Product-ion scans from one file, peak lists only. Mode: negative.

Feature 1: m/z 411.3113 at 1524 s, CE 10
m/z 411.311, int 100; 411.346, int 1.

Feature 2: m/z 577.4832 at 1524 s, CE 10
m/z 576.471, int 10; 577.278, int 1; 577.412, int 2; 577.482, int 100.

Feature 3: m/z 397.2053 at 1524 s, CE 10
m/z 396.319, int 4; 397.205, int 100; 397.331, int 2.

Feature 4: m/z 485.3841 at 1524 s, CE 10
m/z 484.372, int 3; 485.384, int 100.

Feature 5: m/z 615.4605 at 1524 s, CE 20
m/z 224.061, int 1; 482.294, int 1; 615.460, int 100.

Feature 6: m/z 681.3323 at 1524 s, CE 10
m/z 313.157, int 5; 634.612, int 1; 681.332, int 100.

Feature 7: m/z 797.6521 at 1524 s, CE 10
m/z 796.582, int 1; 797.652, int 100.

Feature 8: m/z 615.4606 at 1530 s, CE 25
m/z 224.062, int 2; 482.294, int 1; 483.296, int 1; 615.460, int 100.

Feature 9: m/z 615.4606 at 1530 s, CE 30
m/z 222.087, int 2; 224.062, int 3; 279.233, int 1; 333.205, int 1; 482.294, int 1; 483.296, int 1; 615.460, int 100.

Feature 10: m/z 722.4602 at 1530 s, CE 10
m/z 662.439, int 76; 663.442, int 18; 676.454, int 6; 722.458, int 100.

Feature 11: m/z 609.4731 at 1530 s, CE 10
m/z 277.144, int 1; 359.185, int 1; 609.472, int 100.

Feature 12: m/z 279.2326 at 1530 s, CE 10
m/z 278.148, int 1; 279.233, int 100.

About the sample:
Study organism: Homo sapiens
Title: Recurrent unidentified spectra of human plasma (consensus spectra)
